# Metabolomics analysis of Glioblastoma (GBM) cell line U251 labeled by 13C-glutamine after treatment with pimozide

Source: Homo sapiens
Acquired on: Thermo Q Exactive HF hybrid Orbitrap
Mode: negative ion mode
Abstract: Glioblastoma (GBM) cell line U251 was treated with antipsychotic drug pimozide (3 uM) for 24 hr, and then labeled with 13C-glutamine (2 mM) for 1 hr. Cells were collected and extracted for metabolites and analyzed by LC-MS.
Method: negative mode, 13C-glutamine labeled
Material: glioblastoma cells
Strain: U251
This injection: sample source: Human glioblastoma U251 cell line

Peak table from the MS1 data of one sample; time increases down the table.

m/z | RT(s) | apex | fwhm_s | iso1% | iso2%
291.035 | 100 | 2.3e5 | 1 | - | -
331.028 | 100 | 1.7e5 | 1 | - | -
704.921 | 100 | 1.4e5 | 1 | - | -
350.973 | 100 | 1.4e5 | 1 | - | -
226.083 | 100 | 9.7e5 | 1 | - | -
328.991 | 100 | 6.5e5 | 1 | - | -
344.954 | 100 | 3.6e5 | 1 | - | -
547.955 | 100 | 2.9e5 | 5 | - | -
392.076 | 100 | 2.7e5 | 1 | - | -
260.077 | 100 | 2.1e5 | 1 | - | -
605.072 | 100 | 2.0e5 | 2 | - | -
73.029 | 100 | 1.8e5 | 1 | - | -
99.009 | 100 | 1.4e5 | 3 | - | -
192.033 | 100 | 5.2e5 | 1 | - | -
227.103 | 100 | 4.4e5 | 1 | - | -
217.119 | 100 | 3.0e5 | 1 | - | -
129.019 | 100 | 1.5e5 | 1 | - | -
359.926 | 100 | 2.4e5 | 1 | - | -
243.098 | 100 | 6.2e5 | 1 | - | -
474.058 | 100 | 5.3e5 | 1 | - | -
139.051 | 100 | 3.9e5 | 1 | - | -
468.065 | 100 | 9.7e5 | 1 | - | -
124.991 | 100 | 9.4e5 | 1 | - | -
88.040 | 100 | 7.4e5 | 1 | - | -
342.043 | 100 | 7.2e5 | 1 | - | -
114.020 | 100 | 5.7e5 | 1 | - | -
119.035 | 100 | 5.7e5 | 1 | - | -
604.069 | 100 | 1.2e6 | 2 | - | -
332.109 | 100 | 1.1e6 | 1 | - | -
203.067 | 100 | 9.2e5 | 1 | - | -
306.935 | 100 | 9.1e5 | 1 | - | -
335.109 | 100 | 8.8e5 | 1 | - | -
113.024 | 100 | 8.4e5 | 1 | - | -
171.030 | 100 | 8.3e5 | 1 | - | -
134.047 | 100 | 7.6e5 | 1 | - | -
300.937 | 100 | 7.5e5 | 1 | - | -
176.056 | 100 | 4.9e5 | 1 | - | -
89.261 | 100 | 3.9e5 | 2 | - | -
362.925 | 100 | 3.8e5 | 1 | - | -
221.030 | 100 | 2.6e5 | 1 | - | -
613.140 | 101 | 1.2e6 | 1 | - | -
588.075 | 101 | 1.2e6 | 1 | - | -
742.068 | 101 | 9.2e5 | 2 | - | -
303.936 | 101 | 3.4e5 | 1 | - | -
389.083 | 101 | 3.3e5 | 1 | - | -
360.925 | 101 | 2.5e5 | 2 | - | -
434.052 | 101 | 2.5e5 | 1 | - | -
213.080 | 101 | 6.7e5 | 1 | - | -
147.049 | 101 | 2.9e5 | 1 | - | -
88.788 | 101 | 2.4e5 | 2 | - | -
698.078 | 101 | 7.3e5 | 1 | - | -
217.012 | 101 | 3.5e5 | 3 | - | -
125.001 | 101 | 2.8e5 | 2 | - | -
331.959 | 101 | 2.6e5 | 2 | - | -
166.051 | 101 | 4.6e5 | 1 | - | -
474.082 | 101 | 4.4e5 | 1 | - | -
664.107 | 101 | 5.0e5 | 1 | - | -
272.088 | 102 | 1.2e6 | 3 | 11 | -
615.159 | 102 | 1.1e6 | 1 | 20 | -
432.488 | 102 | 7.5e5 | 3 | 34 | -
288.065 | 102 | 3.0e5 | 2 | - | -
135.019 | 102 | 2.8e5 | 3 | - | -
219.032 | 102 | 2.6e5 | 1 | - | -
579.026 | 102 | 2.5e5 | 2 | - | -
249.054 | 102 | 2.4e5 | 1 | - | -
442.016 | 102 | 2.3e5 | 1 | - | -
635.142 | 102 | 1.2e6 | 3 | 28 | -
134.018 | 102 | 1.1e6 | 7 | - | -
344.031 | 102 | 5.1e5 | 4 | - | -
262.056 | 102 | 2.9e5 | 1 | - | -
517.111 | 102 | 2.5e5 | 2 | - | -
359.995 | 102 | 5.4e5 | 4 | - | -
167.021 | 102 | 5.3e5 | 2 | - | -
492.068 | 102 | 3.9e5 | 1 | - | -
474.057 | 102 | 3.5e5 | 3 | - | -
419.461 | 102 | 2.3e5 | 1 | - | -
440.485 | 102 | 3.5e5 | 1 | - | -
637.141 | 102 | 2.0e5 | 2 | - | -
476.074 | 102 | 1.8e5 | 1 | - | -
304.078 | 103 | 7.3e5 | 4 | - | -
426.034 | 103 | 4.0e5 | 5 | - | -
330.055 | 103 | 2.7e5 | 3 | - | -
420.975 | 103 | 1.5e5 | 1 | - | -
363.105 | 103 | 2.1e5 | 2 | - | -
396.045 | 103 | 2.1e5 | 2 | - | -
523.986 | 103 | 1.5e5 | 1 | - | -
118.051 | 103 | 2.5e5 | 12 | - | -
69.009 | 104 | 2.8e5 | 7 | - | -
364.034 | 104 | 2.0e5 | 2 | - | -
235.046 | 104 | 5.5e5 | 4 | - | -
567.916 | 104 | 1.8e5 | 1 | - | -
114.056 | 104 | 1.4e5 | 1 | - | -
145.062 | 105 | 4.7e5 | 11 | - | -
117.019 | 105 | 1.4e5 | 4 | - | -
374.458 | 105 | 2.6e5 | 9 | - | -
576.909 | 105 | 1.8e5 | 1 | - | -
275.017 | 105 | 1.7e5 | 8 | - | -
103.040 | 105 | 3.5e5 | 4 | - | -
259.043 | 105 | 1.9e5 | 3 | - | -
225.061 | 105 | 1.5e5 | 10 | - | -
574.895 | 105 | 1.4e5 | 1 | - | -
88.988 | 105 | 1.6e5 | 5 | - | -
245.046 | 106 | 3.4e5 | 4 | - | -
182.013 | 106 | 1.7e5 | 3 | - | -
132.946 | 106 | 2.8e5 | 9 | - | -
208.983 | 107 | 5.4e5 | 21 | - | -
148.980 | 107 | 3.9e5 | 10 | - | -
250.879 | 107 | 1.7e5 | 5 | - | -
249.881 | 107 | 1.4e5 | 4 | - | -
154.928 | 107 | 1.7e5 | 6 | - | -
231.031 | 107 | 1.6e5 | 5 | - | -
164.957 | 107 | 1.5e5 | 4 | - | -
162.839 | 108 | 7.8e5 | 5 | - | -
199.805 | 108 | 2.1e5 | 5 | - | -
194.946 | 108 | 1.4e5 | 4 | - | -
195.811 | 108 | 3.1e5 | 5 | - | -
197.808 | 108 | 3.5e5 | 5 | - | -
252.880 | 108 | 2.2e5 | 7 | - | -
102.957 | 108 | 1.9e5 | 8 | - | -
160.842 | 109 | 8.5e5 | 5 | - | -
128.959 | 109 | 1.9e5 | 9 | - | -
164.836 | 109 | 2.8e5 | 5 | - | -
69.009 | 109 | 2.4e5 | 1 | - | -
113.989 | 109 | 1.3e5 | 8 | - | -
188.045 | 109 | 2.6e5 | 8 | - | -
558.900 | 109 | 1.7e5 | 2 | - | -
213.889 | 109 | 1.3e5 | 1 | - | -
178.920 | 109 | 2.5e5 | 9 | - | -
68.996 | 110 | 2.6e5 | 12 | - | -
86.008 | 110 | 1.8e5 | 1 | - | -
172.986 | 110 | 1.5e5 | 8 | - | -
234.914 | 111 | 1.4e5 | 2 | - | -
311.956 | 111 | 1.3e5 | 1 | - | -
310.978 | 113 | 2.1e5 | 4 | - | -
884.110 | 113 | 1.8e5 | 1 | - | -
359.001 | 114 | 1.8e5 | 4 | - | -
213.002 | 114 | 2.6e5 | 6 | - | -
377.012 | 114 | 1.6e5 | 3 | - | -
290.943 | 114 | 1.6e5 | 2 | - | -
426.022 | 114 | 1.4e5 | 1 | - | -
303.033 | 114 | 1.0e6 | 6 | - | -
405.028 | 114 | 5.6e5 | 4 | - | -
85.030 | 114 | 1.8e5 | 5 | - | -
520.084 | 114 | 1.8e5 | 3 | - | -
359.024 | 114 | 1.5e5 | 2 | - | -
219.011 | 114 | 1.4e5 | 3 | - | -
250.975 | 114 | 1.3e5 | 3 | - | -
248.978 | 114 | 3.2e5 | 7 | - | -
83.025 | 114 | 1.9e5 | 13 | - | -
194.027 | 114 | 1.6e5 | 4 | - | -
113.024 | 115 | 1.9e5 | 4 | - | -
173.009 | 115 | 1.0e6 | 8 | - | -
289.036 | 115 | 3.5e5 | 7 | - | -
112.012 | 115 | 3.4e5 | 7 | - | -
304.036 | 115 | 1.5e5 | 1 | - | -
154.999 | 115 | 1.4e5 | 1 | - | -
374.960 | 115 | 1.3e5 | 3 | - | -
69.009 | 116 | 2.8e5 | 15 | - | -
231.031 | 117 | 1.4e5 | 2 | - | -
188.045 | 118 | 2.8e5 | 11 | - | -
245.046 | 118 | 1.5e5 | 2 | - | -
188.949 | 118 | 5.7e5 | 28 | - | -
232.975 | 118 | 4.1e5 | 12 | - | -
311.956 | 118 | 1.8e5 | 8 | - | -
202.042 | 119 | 3.0e5 | 21 | 12 | -
648.931 | 119 | 1.8e5 | 3 | - | -
115.021 | 119 | 1.5e5 | 15 | - | -
323.962 | 119 | 2.6e5 | 11 | - | -
323.007 | 119 | 1.4e5 | 4 | - | -
219.033 | 119 | 1.4e5 | 8 | - | -
306.935 | 120 | 2.0e5 | 7 | - | -
213.889 | 121 | 1.6e5 | 6 | - | -
160.842 | 122 | 1.2e6 | 27 | - | -
195.811 | 122 | 4.0e5 | 8 | - | -
164.836 | 122 | 3.9e5 | 13 | - | -
162.839 | 122 | 1.2e6 | 26 | - | -
197.808 | 122 | 5.1e5 | 9 | - | -
199.805 | 122 | 2.5e5 | 8 | - | -
252.880 | 122 | 2.1e5 | 20 | - | -
303.936 | 122 | 1.5e5 | 3 | - | -
304.935 | 122 | 1.7e5 | 5 | - | -
250.879 | 123 | 1.4e5 | 10 | - | -
144.959 | 126 | 2.5e5 | 27 | - | -
565.047 | 127 | 4.9e5 | 45 | - | -
253.144 | 128 | 2.1e5 | 2 | 13 | -
68.996 | 128 | 1.5e5 | 4 | - | -
69.009 | 129 | 3.0e5 | 26 | - | -
576.910 | 130 | 1.8e5 | 91 | - | -
128.933 | 130 | 1.5e5 | 15 | - | -
260.908 | 130 | 1.5e5 | 26 | - | -
259.909 | 131 | 1.4e5 | 29 | - | -
171.103 | 131 | 1.6e5 | 3 | - | -
262.909 | 131 | 2.1e5 | 31 | - | -
293.175 | 131 | 3.4e5 | 1 | 21 | -
199.097 | 132 | 1.8e5 | 1 | - | -
159.103 | 132 | 2.3e5 | 1 | - | -
201.150 | 132 | 1.7e5 | 2 | - | -
143.071 | 132 | 1.4e5 | 1 | - | -
289.067 | 132 | 5.5e5 | 8 | 13 | -
211.098 | 132 | 2.7e5 | 1 | - | -
